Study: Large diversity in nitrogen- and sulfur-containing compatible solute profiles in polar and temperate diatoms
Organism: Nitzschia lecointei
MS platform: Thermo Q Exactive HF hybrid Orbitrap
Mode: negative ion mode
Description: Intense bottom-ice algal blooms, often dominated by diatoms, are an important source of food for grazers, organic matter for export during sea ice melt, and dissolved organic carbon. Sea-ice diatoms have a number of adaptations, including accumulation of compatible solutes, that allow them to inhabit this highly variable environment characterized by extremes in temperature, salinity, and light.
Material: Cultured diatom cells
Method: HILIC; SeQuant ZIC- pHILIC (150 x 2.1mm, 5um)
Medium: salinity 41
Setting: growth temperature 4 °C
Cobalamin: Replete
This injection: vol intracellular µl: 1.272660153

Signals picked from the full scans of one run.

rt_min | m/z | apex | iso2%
1.65 | 297.153 | 7.4e6 | 4
1.65 | 325.185 | 6.4e6 | 6
1.73 | 275.202 | 1.2e6 | -
1.75 | 247.170 | 9.3e7 | 1
1.75 | 249.186 | 8.5e6 | -
1.75 | 315.197 | 2.2e6 | -
1.75 | 118.992 | 1.7e6 | -
1.75 | 317.213 | 1.6e6 | -
1.75 | 251.202 | 9.7e5 | -
1.75 | 325.202 | 8.9e5 | -
1.76 | 60.992 | 6.3e8 | -
1.76 | 162.982 | 2.8e6 | -
1.76 | 293.176 | 9.2e5 | -
1.78 | 333.208 | 4.4e6 | -
1.79 | 199.170 | 1.4e7 | -
1.81 | 575.254 | 1.7e6 | -
1.81 | 185.154 | 8.1e5 | -
1.82 | 337.239 | 2.7e6 | 4
1.82 | 349.203 | 1.5e6 | -
1.84 | 263.166 | 7.7e5 | -
1.85 | 106.040 | 8.8e6 | -
1.85 | 311.187 | 2.1e6 | -
1.85 | 109.040 | 1.3e6 | -
1.85 | 107.035 | 1.2e6 | -
1.85 | 91.029 | 9.6e5 | -
1.85 | 82.040 | 8.8e5 | -
1.85 | 65.013 | 7.6e5 | -
1.85 | 132.056 | 7.6e5 | -
1.87 | 60.983 | 1.1e6 | -
1.88 | 172.138 | 3.0e6 | -
1.90 | 157.123 | 8.0e6 | -
1.91 | 62.996 | 7.2e6 | -
1.91 | 171.138 | 4.4e6 | -
1.93 | 60.967 | 1.1e6 | -
1.93 | 61.017 | 8.5e5 | -
1.98 | 61.987 | 5.1e6 | -
1.98 | 143.107 | 3.6e6 | -
2.02 | 223.134 | 1.1e6 | -
2.07 | 60.983 | 9.5e5 | -
2.08 | 129.091 | 1.6e6 | -
2.08 | 61.000 | 1.3e6 | -
2.11 | 201.149 | 2.1e6 | -
2.16 | 61.987 | 5.6e6 | -
2.16 | 242.176 | 2.2e6 | -
2.24 | 106.040 | 1.7e7 | -
2.24 | 83.024 | 2.4e6 | -
2.24 | 107.035 | 2.4e6 | -
2.24 | 109.040 | 2.3e6 | -
2.24 | 82.040 | 2.0e6 | -
2.24 | 91.029 | 1.8e6 | -
2.24 | 65.013 | 1.5e6 | -
2.24 | 92.024 | 1.4e6 | -
2.24 | 132.056 | 1.4e6 | -
2.24 | 145.051 | 1.1e6 | -
2.24 | 120.056 | 9.1e5 | -
2.24 | 81.045 | 7.7e5 | -
2.27 | 115.075 | 4.9e6 | -
2.27 | 60.983 | 1.1e6 | -
2.30 | 318.102 | 7.7e5 | -
2.41 | 106.040 | 8.7e6 | -
2.41 | 83.024 | 2.7e6 | -
2.47 | 106.040 | 1.5e7 | -
2.47 | 83.024 | 2.6e6 | -
2.47 | 65.013 | 2.5e6 | -
2.47 | 82.040 | 2.2e6 | -
2.47 | 109.040 | 2.0e6 | -
2.47 | 107.035 | 2.0e6 | -
2.47 | 91.029 | 1.8e6 | -
2.47 | 92.024 | 1.3e6 | -
2.47 | 132.056 | 1.1e6 | -
2.47 | 145.051 | 9.5e5 | -
2.47 | 120.056 | 8.4e5 | -
2.50 | 124.990 | 1.7e6 | -
2.50 | 96.959 | 1.4e6 | -
2.57 | 60.983 | 1.1e6 | -
2.58 | 101.060 | 2.8e6 | -
2.61 | 61.001 | 8.9e5 | -
2.64 | 121.028 | 2.7e7 | -
2.64 | 209.045 | 4.4e6 | -
2.64 | 318.102 | 2.7e6 | -
2.64 | 60.983 | 1.2e6 | -
2.69 | 91.021 | 1.1e7 | 3
2.69 | 178.026 | 2.3e6 | -
2.69 | 107.035 | 2.1e6 | -
2.69 | 213.012 | 1.2e6 | -
2.69 | 132.056 | 1.2e6 | -
2.69 | 74.990 | 1.2e6 | -
2.69 | 159.102 | 1.1e6 | -
2.69 | 121.051 | 1.1e6 | -
2.69 | 129.055 | 9.8e5 | -
2.71 | 172.061 | 8.9e6 | -
2.71 | 645.314 | 2.1e6 | -
2.71 | 357.062 | 1.6e6 | -
2.71 | 87.044 | 1.4e6 | -
2.71 | 85.028 | 1.2e6 | -
2.71 | 93.045 | 7.7e5 | -
2.72 | 137.035 | 1.4e6 | -
2.74 | 61.000 | 1.4e6 | -
2.80 | 106.040 | 9.9e6 | -
2.80 | 83.024 | 2.6e6 | -
